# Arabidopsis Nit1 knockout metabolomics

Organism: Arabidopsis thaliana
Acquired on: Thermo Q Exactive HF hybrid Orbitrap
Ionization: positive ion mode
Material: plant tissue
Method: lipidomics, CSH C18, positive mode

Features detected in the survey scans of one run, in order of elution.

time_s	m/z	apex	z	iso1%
283	681.473	1.3e6	1	51
283	769.501	1.2e6	1	47
283	874.641	5.7e5	-	-
283	573.488	3.4e6	1	43
283	736.491	2.0e6	1	46
283	191.133	5.9e5	-	-
283	920.630	5.4e5	-	-
283	202.143	5.0e5	-	-
284	178.624	4.8e6	-	-
284	178.629	3.2e6	-	-
284	178.874	2.1e6	-	-
284	178.879	1.4e6	-	-
284	864.620	1.1e6	1	65
284	143.873	5.6e5	-	-
284	801.612	5.6e5	-	-
284	304.213	5.0e5	-	-
284	179.125	4.8e5	-	-
284	944.648	4.8e5	-	-
284	984.664	4.3e6	1	44
284	185.378	1.3e6	-	-
284	185.383	7.8e5	-	-
284	643.529	4.9e5	-	-
285	185.133	1.8e6	-	-
285	185.127	2.7e6	-	-
285	599.503	1.2e6	1	52
286	569.436	3.0e6	1	44
286	754.539	2.1e6	1	53
286	706.539	1.0e6	-	-
287	989.618	2.0e6	1	48
287	854.576	1.5e6	1	52
287	837.550	1.1e6	-	-
287	578.523	1.1e6	-	-
287	860.603	7.9e5	-	-
287	543.493	5.6e5	-	-
287	882.617	5.2e5	-	-
287	762.505	4.2e6	1	51
287	641.515	1.9e6	1	48
287	799.534	1.8e6	-	-
287	214.102	1.2e6	-	-
287	838.557	1.1e6	1	43
287	214.099	9.9e5	-	-
287	219.048	8.8e5	-	-
287	761.518	6.7e5	-	-
287	461.363	5.9e5	1	24
287	933.634	5.5e5	-	-
287	141.001	4.6e6	1	8
287	163.133	1.8e6	1	15
287	200.074	8.6e5	-	-
287	206.090	8.0e5	-	-
287	160.023	6.9e5	-	-
287	233.112	4.9e5	-	-
288	903.564	2.1e6	1	71
288	760.595	2.0e6	1	56
288	923.517	1.9e6	1	87
288	156.113	9.1e5	-	-
288	436.342	7.5e5	-	-
288	937.588	7.1e5	1	48
288	887.571	7.0e5	1	48
288	324.217	2.8e6	-	-
288	392.288	1.8e6	-	-
288	909.539	1.5e6	1	78
288	892.607	7.5e5	1	62
288	712.493	5.5e5	1	49
288	797.519	5.3e5	-	-
289	199.189	1.9e6	-	-
289	773.519	1.9e6	1	48
289	603.501	7.0e5	-	-
289	228.105	5.1e5	-	-
289	691.511	1.3e6	1	26
289	395.368	8.1e5	-	-
289	603.535	7.5e5	1	50
290	905.508	4.1e6	1	71
290	864.588	2.7e6	1	53
290	722.556	2.6e6	1	39
290	236.168	1.6e6	1	13
290	366.264	1.1e6	-	-
290	724.490	8.0e5	1	33
290	883.538	7.3e5	1	68
290	478.390	5.9e5	-	-
290	301.141	1.4e6	-	-
290	350.255	6.2e5	-	-
290	918.624	5.7e5	1	52
290	325.221	5.6e5	-	-
290	411.363	3.9e6	1	29
290	749.518	1.3e6	1	33
290	242.121	5.4e5	-	-
291	745.500	4.3e6	1	38
291	724.522	2.3e6	1	22
291	735.564	1.2e6	1	19
291	745.562	1.1e6	1	24
291	214.080	1.2e6	-	-
292	214.074	5.8e5	-	-
292	766.538	4.3e6	1	55
292	613.266	4.2e6	1	40
292	792.554	2.7e6	1	43
292	908.632	2.3e6	1	50
292	913.588	2.1e6	1	59
292	300.145	1.0e6	-	-
292	192.639	9.5e5	-	-
292	491.458	8.5e5	1	29
292	192.645	6.2e5	-	-
292	281.165	5.8e5	-	-
292	767.483	5.1e5	-	-
292	944.647	4.9e5	1	65
293	891.564	3.3e6	1	68
293	425.802	1.8e6	2	58
293	695.614	1.4e6	1	56
293	416.365	8.7e5	1	35
293	187.062	7.3e5	-	-
293	258.098	4.8e5	-	-
294	946.648	5.0e6	1	56
294	554.515	3.8e6	1	38
294	604.495	1.4e6	1	34
294	885.548	1.2e6	1	42
294	869.543	5.4e5	1	71
294	818.568	5.1e5	-	-
294	880.592	4.2e6	1	49
294	863.566	2.2e6	1	52
294	183.135	5.3e5	-	-
294	187.058	4.9e5	-	-
295	765.619	2.1e6	1	66
295	786.573	1.9e6	1	46
295	816.651	1.7e6	1	56
295	728.524	1.4e6	-	-
295	429.373	1.3e6	1	32
295	800.656	1.1e6	1	59
295	392.779	6.7e5	-	-
295	794.591	1.9e6	1	53
295	784.549	1.0e6	1	48
295	919.559	9.3e5	1	61
295	793.499	5.4e5	-	-
296	808.594	4.1e6	1	56
296	747.609	3.9e6	1	54
296	404.778	2.2e6	2	62
296	808.549	2.2e6	-	-
296	903.564	1.3e6	1	65
296	813.550	1.2e6	1	59
296	572.526	8.2e5	-	-
296	977.617	5.1e5	1	67
296	744.563	5.0e6	1	50
296	972.663	7.9e5	1	54
296	563.504	1.7e6	1	33
296	466.535	1.6e6	1	32
296	752.546	1.4e6	-	-
297	769.564	1.5e6	2	98
297	764.330	1.0e6	-	-
298	125.000	1.2e6	-	-
298	759.180	1.0e6	-	-
299	184.074	3.5e6	-	-
299	752.860	2.3e6	-	-
299	311.259	2.0e6	-	-
299	759.947	5.1e5	-	-
299	575.504	4.5e6	-	-
299	759.960	1.0e6	-	-
300	304.213	1.4e6	-	-
300	233.658	1.1e6	-	-
300	263.237	5.6e5	-	-
300	759.202	5.0e5	-	-
300	576.507	1.8e6	-	-
300	594.517	9.6e5	-	-
300	233.665	6.6e5	-	-
301	938.660	8.3e5	-	-
301	715.511	6.8e5	-	-
301	339.290	1.8e6	-	-
301	719.590	1.6e6	1	18
301	900.634	1.6e6	-	-
301	756.554	1.6e6	1	28
301	747.608	1.5e6	-	-
301	800.655	1.5e6	1	68
301	748.612	1.3e6	-	-
301	765.618	1.3e6	1	57
301	783.574	9.3e5	-	-
301	887.496	8.4e5	-	-
301	622.556	7.1e5	-	-
302	923.518	2.0e6	1	81
302	144.175	5.6e5	-	-
302	808.547	4.8e6	1	52
302	196.149	3.9e6	2	12
302	196.394	3.0e6	-	-
302	196.399	1.9e6	-	-
302	192.647	1.5e6	-	-
302	536.166	1.1e6	-	-
302	192.641	2.4e6	-	-
302	753.553	1.7e6	-	-
302	404.778	1.3e6	2	58
302	383.368	1.0e6	-	-
302	791.507	1.0e6	-	-
302	608.526	9.8e5	-	-
302	192.897	7.2e5	-	-
302	784.995	5.5e5	-	-
303	573.488	4.8e6	1	44
303	754.539	1.8e6	1	49
303	192.892	1.1e6	-	-
303	795.578	6.1e5	-	-
303	960.663	4.8e6	1	62
303	720.555	9.1e5	1	54
303	261.222	8.0e5	-	-
303	814.560	5.0e5	-	-
304	840.613	6.5e5	-	-
304	599.504	2.5e6	1	51
